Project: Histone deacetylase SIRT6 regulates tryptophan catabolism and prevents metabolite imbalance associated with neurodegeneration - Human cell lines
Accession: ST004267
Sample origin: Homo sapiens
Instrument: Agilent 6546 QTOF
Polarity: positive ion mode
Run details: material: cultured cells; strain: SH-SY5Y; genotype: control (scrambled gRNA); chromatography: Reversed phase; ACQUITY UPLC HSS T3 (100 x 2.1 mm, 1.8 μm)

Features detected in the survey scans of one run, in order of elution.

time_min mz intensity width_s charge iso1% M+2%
12.61 213.148 8.4e4 5 - - -
12.61 195.138 5.8e4 5 - - -
12.61 802.904 1.4e4 93 - - -
12.63 773.944 6.4e4 157 - - -
12.63 722.414 2.5e4 133 - - -
12.63 328.357 2.3e4 8 - - -
12.63 93.503 1.7e4 133 - - -
12.63 947.451 1.6e4 124 - - -
12.63 241.142 1.6e4 11 - - -
12.63 113.017 1.5e4 107 - - -
12.63 204.086 1.3e4 172 - - -
12.65 323.146 3.8e4 6 1 19 -
12.65 111.521 2.5e4 122 - - -
12.65 318.190 1.4e4 5 - - -
12.67 787.959 8.9e4 175 - - -
12.67 242.284 8.0e4 8 1 17 -
12.67 300.289 7.4e4 8 1 24 -
12.67 801.974 1.4e4 152 - - -
12.69 186.185 9.4e4 5 - - -
12.69 427.313 4.2e4 5 - - -
12.69 172.169 2.6e4 5 - - -
12.69 775.450 1.6e4 148 - - -
12.71 227.211 6.4e4 5 - - -
12.71 295.189 2.5e4 8 - - -
12.71 253.143 1.3e4 6 - - -
12.73 191.179 1.1e5 10 1 17 -
12.73 153.127 6.9e4 10 1 10 -
12.73 297.110 6.2e4 6 - - -
12.73 135.117 4.1e4 10 - - -
12.73 250.216 2.0e4 8 - - -
12.73 291.242 1.9e4 8 - - -
12.73 174.956 1.5e4 155 - - -
12.73 947.952 1.5e4 128 1 69 -
12.75 285.203 5.9e4 5 - - -
12.75 213.148 4.7e4 6 - - -
12.75 241.177 4.3e4 5 - - -
12.75 200.200 2.6e4 4 - - -
12.75 225.148 2.1e4 5 - - -
12.75 308.279 1.9e4 5 - - -
12.75 223.988 1.7e4 203 - - -
12.75 802.405 1.3e4 99 - - -
12.77 329.229 1.5e4 8 - - -
12.82 722.915 1.9e4 134 - - -
12.82 257.115 1.9e4 13 - - -
12.82 925.505 1.4e4 160 - - -
12.84 402.357 6.4e4 6 - - -
12.84 92.503 6.0e4 120 - - -
12.84 92.005 3.5e4 143 - - -
12.84 288.198 2.2e4 5 - - -
12.84 124.964 1.8e4 139 - - -
12.86 235.132 1.7e4 11 - - -
12.88 69.993 5.0e4 135 - - -
12.88 328.356 3.2e4 8 1 31 -
12.88 91.511 1.3e4 24 - - -
12.90 118.094 3.2e4 114 - - -
12.90 816.920 1.8e4 100 2 72 -
12.92 112.018 9.3e4 145 - - -
12.92 337.234 4.4e4 11 - - -
12.92 198.185 2.7e4 6 - - -
12.92 360.310 2.3e4 6 - - -
12.94 197.153 4.7e4 6 - - -
12.94 70.991 2.2e4 123 - - -
12.94 326.341 1.8e4 9 - - -
12.94 825.958 1.5e4 158 - - -
12.98 815.919 1.8e4 119 - - -
12.98 327.214 1.3e4 6 - - -
13.00 186.981 7.1e4 144 - - -
13.00 924.501 2.3e4 148 2 102 -
13.00 209.153 1.6e4 5 - - -
13.00 286.310 1.3e4 8 - - -
13.02 227.164 9.1e4 6 - - -
13.02 143.959 2.8e4 130 - - -
13.02 360.216 2.6e4 6 - - -
13.02 337.140 2.5e4 6 - - -
13.02 548.474 1.9e4 198 - - -
13.04 270.315 5.8e4 10 1 20 -
13.04 166.098 1.8e4 8 - - -
13.07 249.146 1.4e4 6 - - -
13.09 249.182 9.2e4 5 1 16 -
13.09 272.258 6.4e4 6 1 20 -
13.09 547.471 4.5e4 177 - - -
13.09 227.200 3.8e4 5 - - -
13.09 244.226 1.8e4 6 - - -
13.09 188.978 1.3e4 118 - - -
13.13 332.279 3.4e4 6 - - -
13.13 65.012 3.2e4 491 - - -
13.13 315.252 2.9e4 5 - - -
13.13 360.310 2.0e4 6 - - -
13.13 454.313 2.0e4 5 - - -
13.13 816.421 1.8e4 113 - - -
13.13 356.279 1.6e4 6 - - -
13.15 353.208 1.5e4 5 - - -
13.17 199.169 1.5e4 9 - - -
13.17 627.533 1.4e4 165 - - -
13.19 170.096 6.9e4 4 1 18 -
13.21 337.104 3.0e4 5 - - -
13.21 271.132 1.7e4 4 - - -
13.23 326.377 1.0e5 5 1 28 -
13.25 387.271 1.5e4 13 - - -
13.25 833.514 1.3e4 187 - - -
13.32 399.357 2.4e4 5 - - -
13.32 421.339 2.1e4 6 - - -
13.34 167.070 5.7e4 5 - - -
13.34 105.033 1.5e4 6 - - -
13.36 209.153 6.5e4 8 - - -
13.36 282.206 1.7e4 6 - - -
13.36 158.154 1.6e4 11 - - -
13.36 225.148 1.5e4 5 - - -
13.40 236.029 3.1e4 5 - - -
13.40 521.455 1.8e4 188 - - -
13.42 294.227 6.7e4 5 - - -
13.42 322.258 4.2e4 5 1 18 -
13.42 807.499 3.3e4 207 - - -
13.42 277.200 1.9e4 6 - - -
13.50 431.297 1.4e4 5 - - -
13.53 437.311 4.7e4 5 - - -
13.53 414.237 4.4e4 5 - - -
13.53 430.388 3.1e4 6 - - -
13.53 426.342 1.4e4 5 - - -
13.53 219.138 1.3e4 6 - - -
13.55 387.271 2.6e4 6 - - -
13.55 382.315 1.6e4 5 - - -
13.57 377.135 4.6e4 6 1 26 -
13.57 400.211 4.2e4 6 1 26 -
13.57 494.214 1.4e4 5 - - -
13.59 338.341 2.2e4 39 1 28 -
13.59 343.244 1.5e4 5 - - -
13.63 185.153 1.5e4 5 - - -
13.65 221.153 2.6e4 5 - - -
13.65 165.091 2.4e4 5 1 20 -
13.67 262.180 8.6e4 5 - - -
13.67 197.153 7.1e4 5 - - -
13.69 547.489 1.3e4 33 - - -
13.71 546.487 2.1e4 34 - - -
13.73 261.105 7.3e4 6 1 16 -
13.73 283.087 5.2e4 6 1 18 -
13.75 824.526 3.1e4 180 - - -
13.80 279.101 6.1e4 5 - - -
13.80 298.346 5.3e4 18 1 27 -
13.80 325.143 2.4e4 5 - - -
13.82 372.135 2.1e4 5 - - -
13.84 257.147 4.4e4 108 - - -
13.88 887.561 1.4e4 172 - - -
13.88 328.320 1.3e4 10 - - -
13.90 312.229 9.9e4 8 - - -
13.90 289.153 7.9e4 8 1 14 -
13.90 904.588 1.4e4 157 - - -
13.92 308.279 9.8e4 13 1 19 -
13.92 267.171 8.7e4 8 1 15 -
13.92 269.208 6.4e4 13 1 19 -
13.92 352.305 5.2e4 13 1 23 -
13.92 291.252 3.7e4 11 1 21 -
13.92 335.278 1.5e4 15 - - -
13.92 329.208 1.4e4 15 - - -
13.94 380.336 5.2e4 14 1 21 -
13.96 292.284 1.7e4 14 - - -
13.96 825.529 1.6e4 169 1 55 -
14.03 267.156 1.4e4 5 - - -
14.03 223.169 1.4e4 5 - - -
14.05 221.153 3.0e4 13 - - -
14.05 238.180 2.3e4 16 - - -
14.05 339.286 1.5e4 18 - - -
14.09 803.466 2.1e4 194 - - -
14.09 761.514 2.0e4 162 1 69 -
14.09 172.169 1.4e4 5 - - -
14.11 195.174 4.4e4 5 - - -
14.11 211.169 1.9e4 5 - - -
14.11 734.494 1.5e4 160 - - -
14.13 352.229 2.4e4 6 1 30 -
14.13 220.111 2.1e4 4 - - -
14.15 791.561 9.3e4 190 1 31 -
14.15 336.310 8.6e4 8 - - -
14.15 249.184 4.9e4 5 - - -
14.15 308.279 3.6e4 8 - - -
14.19 338.265 4.2e4 6 - - -
14.19 316.284 2.6e4 9 - - -
14.19 848.514 2.5e4 8 1 44 -
14.19 455.344 2.3e4 5 - - -
14.19 831.494 2.0e4 159 - - -
14.19 853.474 1.8e4 28 1 61 -
14.19 235.132 1.4e4 6 - - -
14.21 209.153 2.8e4 6 - - -
14.21 528.409 1.5e4 8 - - -
14.21 295.226 1.4e4 11 - - -
14.24 804.483 4.5e4 8 1 43 -
14.24 809.442 2.4e4 6 1 55 -
14.26 484.383 1.8e4 9 - - -
14.28 294.206 7.7e4 5 - - -
14.28 299.161 5.7e4 5 - - -
14.28 760.461 4.6e4 8 1 43 -
14.28 315.135 4.5e4 5 - - -
14.28 765.416 2.7e4 8 1 54 -
14.30 445.312 2.5e4 10 1 29 -
14.30 440.357 2.3e4 9 - - -
14.30 576.410 1.3e4 5 - - -
14.32 716.435 3.9e4 8 1 48 -
14.32 721.390 2.7e4 6 1 43 -
14.34 156.042 6.8e4 149 - - -
14.34 401.286 4.6e4 9 1 24 -
14.34 365.135 3.4e4 10 - - -
14.34 396.331 2.3e4 9 - - -
14.36 672.409 2.9e4 6 1 44 -
14.36 677.364 2.3e4 6 1 42 -
14.36 532.384 1.7e4 6 - - -
14.38 292.284 3.8e4 6 - - -
14.38 444.307 3.4e4 5 - - -
14.38 421.232 2.3e4 5 - - -
14.38 247.226 2.2e4 5 - - -
14.38 399.250 2.1e4 5 - - -
14.38 264.253 1.4e4 5 - - -
14.40 277.179 7.9e4 5 - - -
14.40 388.211 2.2e4 10 - - -
14.40 633.338 2.1e4 6 - - -
14.42 449.286 2.4e4 5 - - -
14.42 356.279 2.0e4 10 - - -
14.42 628.383 2.0e4 8 - - -
14.44 361.234 6.4e4 8 1 23 -
14.44 384.310 5.3e4 8 1 32 -
14.44 405.260 2.4e4 6 - - -
14.44 428.336 1.5e4 5 - - -
14.44 584.357 1.3e4 8 - - -
14.47 317.208 2.9e4 8 - - -
14.47 177.134 2.5e4 89 - - -
14.47 589.312 1.7e4 6 - - -
14.49 358.200 3.3e4 4 - - -
14.49 335.218 1.4e4 29 - - -
14.51 59.060 5.4e4 209 - - -
14.51 176.139 2.5e4 90 - - -
14.53 330.072 2.0e4 91 - - -
14.55 297.146 7.6e4 5 - - -
14.55 327.250 4.1e4 26 - - -
14.57 785.515 2.2e4 168 - - -
14.57 788.540 2.2e4 158 - - -
14.61 840.572 2.4e4 149 - - -
14.61 195.174 1.8e4 8 - - -
14.61 113.071 1.3e4 114 - - -
14.63 411.093 5.6e4 5 - - -
14.63 389.111 2.0e4 5 - - -
14.65 383.203 8.9e4 5 - - -
14.65 406.279 5.5e4 5 - - -
14.67 784.510 4.9e4 154 - - -
14.67 283.224 3.0e4 19 1 20 -
14.67 61.047 1.3e4 267 - - -
14.69 829.481 7.3e4 149 1 50 -
14.69 103.955 4.8e4 153 - - -
14.69 720.551 4.6e4 73 1 44 14
14.69 760.510 4.3e4 157 - - -
14.69 760.583 4.0e4 6 1 48 -
14.69 834.521 3.6e4 91 1 60 -
14.69 816.645 2.6e4 6 1 45 -
14.69 744.552 2.6e4 86 1 52 -
14.69 806.492 2.3e4 81 - - -
14.69 748.582 2.3e4 6 - - -
14.69 855.497 2.2e4 148 1 80 -
14.69 857.512 2.1e4 150 1 60 -
14.69 801.682 1.8e4 6 - - -
14.69 790.625 1.6e4 6 - - -
14.69 813.682 1.3e4 11 - - -
14.69 815.696 1.3e4 6 - - -
14.69 862.553 1.3e4 83 1 52 -
14.72 812.539 1.0e5 86 1 48 15
14.72 725.507 6.2e4 105 - - -
14.72 185.114 4.1e4 183 - - -
14.72 314.304 4.1e4 6 - - -
14.72 718.536 3.7e4 105 1 51 -
14.72 291.229 3.5e4 8 - - -
14.72 786.525 3.0e4 153 1 44 -
14.72 851.463 2.6e4 98 1 59 -
14.72 782.492 2.5e4 104 1 49 -
14.72 808.504 2.2e4 193 1 54 -
14.72 766.535 2.1e4 81 - - -
14.72 317.114 2.1e4 6 - - -
14.72 105.954 1.9e4 175 - - -
14.72 786.598 1.7e4 6 - - -
14.72 697.476 1.7e4 88 1 47 -
14.72 704.526 1.6e4 58 - - -
14.72 322.294 1.5e4 25 - - -
14.72 605.549 1.5e4 195 1 54 -
14.72 910.547 1.5e4 137 1 40 -
14.72 788.612 1.4e4 6 - - -
14.72 269.247 1.3e4 5 - - -
14.74 205.086 1.9e4 5 - - -
14.74 110.071 1.5e4 58 - - -
14.74 586.451 1.4e4 8 - - -
14.80 80.948 5.0e4 107 - - -
14.80 384.310 3.9e4 5 - - -
14.80 162.907 3.8e4 137 - - -
14.80 361.234 2.6e4 6 - - -
14.80 744.579 1.7e4 10 1 65 -
14.80 542.425 1.7e4 10 - - -
14.80 879.496 1.4e4 137 1 66 -
14.82 368.424 2.2e4 25 1 32 -
14.82 102.074 1.4e4 145 - - -
14.84 256.263 9.9e4 5 - - -
14.84 498.399 2.5e4 10 1 31 -
14.86 252.231 4.1e4 6 - - -
14.86 79.989 2.1e4 316 - - -
14.86 60.050 1.8e4 325 - - -
14.86 503.354 1.6e4 10 - - -
14.88 454.373 2.5e4 9 1 33 -
14.88 459.328 2.3e4 11 1 31 -
14.88 321.166 2.0e4 5 - - -
14.92 410.346 1.9e4 13 - - -
14.95 902.392 1.4e4 14 1 63 -
14.95 132.003 1.4e4 169 - - -
14.95 923.321 1.4e4 13 1 50 -
14.97 907.348 4.3e4 14 1 63 22
14.97 930.423 3.2e4 15 1 65 30
14.99 82.945 1.7e4 95 - - -
15.01 352.245 2.7e4 6 - - -
15.01 228.232 1.5e4 9 - - -
15.03 375.321 2.6e4 6 - - -
15.05 726.510 2.7e4 105 1 37 -
15.05 414.182 2.4e4 5 - - -
15.05 370.304 2.3e4 8 - - -
15.05 319.224 1.8e4 66 - - -
15.05 771.492 1.6e4 115 - - -
15.05 347.230 1.4e4 8 - - -
15.07 283.224 4.2e4 13 - - -
15.07 306.300 1.5e4 9 - - -
15.09 378.263 4.4e4 11 1 25 -
15.09 355.187 2.3e4 10 1 22 -
15.09 700.555 2.2e4 10 1 49 -
15.11 342.299 2.2e4 33 1 26 -
15.11 740.518 1.4e4 75 - - -
15.13 415.302 3.7e4 9 1 28 -
15.13 366.320 1.4e4 9 - - -
15.15 116.107 3.3e4 145 - - -
15.15 371.276 3.1e4 10 1 30 -
15.20 352.245 3.4e4 5 - - -
15.20 375.321 3.0e4 5 - - -
15.20 368.219 1.7e4 5 - - -
15.20 156.138 1.4e4 135 - - -
15.26 957.531 1.8e4 9 1 62 -
15.26 748.493 1.3e4 113 - - -
15.28 952.575 2.8e4 8 1 62 22
15.30 441.187 8.7e4 6 - - -
15.30 403.232 7.3e4 5 - - -
15.30 908.550 4.4e4 9 1 63 -
15.30 913.505 3.1e4 9 1 59 20
15.30 733.548 1.6e4 14 - - -
15.32 776.571 1.5e4 13 1 55 -
15.34 864.523 4.7e4 9 1 50 17
15.34 869.479 3.3e4 9 1 57 -
15.36 656.529 3.4e4 9 1 41 -
15.36 661.485 1.3e4 9 - - -
15.38 820.497 4.6e4 8 1 46 21
15.38 825.452 3.7e4 9 1 57 -
15.38 732.545 3.6e4 11 - - -
15.38 737.500 2.4e4 13 - - -
15.38 848.527 1.4e4 8 - - -
15.38 487.323 1.3e4 13 - - -
15.40 776.471 3.7e4 8 1 48 -
15.40 781.427 3.1e4 8 1 53 -
15.40 443.297 1.8e4 13 - - -
15.40 399.270 1.6e4 15 - - -
15.43 688.519 9.1e4 13 1 45 -
15.43 693.474 6.2e4 11 1 36 -
15.43 732.445 2.3e4 8 1 60 -
15.43 716.550 1.8e4 13 - - -
15.43 931.734 1.6e4 86 1 58 -
15.43 709.448 1.3e4 11 - - -
15.45 737.401 2.6e4 9 1 56 -
15.45 200.200 1.8e4 6 - - -
15.47 649.448 1.1e5 13 1 37 9
15.47 672.524 3.3e4 14 1 43 -
15.47 701.408 2.1e4 81 1 52 -
15.47 693.374 2.1e4 8 1 50 -
15.47 688.419 1.6e4 6 1 42 -
15.49 337.142 2.1e4 8 - - -
15.49 665.422 2.0e4 11 1 40 -
15.51 550.627 1.3e4 45 1 54 -
15.53 628.498 6.1e4 11 1 34 -
15.53 621.396 2.8e4 11 1 38 -
15.53 363.250 2.3e4 11 - - -
15.55 173.078 4.4e4 153 - - -
15.55 354.276 2.8e4 5 - - -
15.55 331.201 1.7e4 6 - - -
15.57 584.472 8.4e4 14 1 36 9
15.57 577.370 4.0e4 11 1 31 -
15.61 363.310 4.7e4 13 - - -
15.61 533.344 4.4e4 11 1 27 -
15.61 320.315 3.6e4 13 - - -
15.61 151.096 1.9e4 14 - - -
15.63 612.503 4.9e4 8 1 38 12
15.63 489.318 4.5e4 13 1 26 15
15.63 309.203 2.0e4 6 - - -
15.63 617.459 1.5e4 8 1 41 -
15.66 217.104 4.5e4 193 - - -
15.68 445.292 3.3e4 11 1 28 -
15.70 365.345 8.0e4 13 - - -
15.70 401.266 3.1e4 13 1 24 -
15.70 337.313 2.8e4 11 - - -
15.70 366.297 1.4e4 6 - - -
15.72 408.229 2.8e4 6 1 35 -
15.74 485.112 7.0e4 5 - - -
15.74 508.187 3.4e4 4 - - -
15.74 687.440 1.7e4 99 - - -
15.76 334.331 2.4e4 21 - - -
15.78 452.336 2.2e4 5 - - -
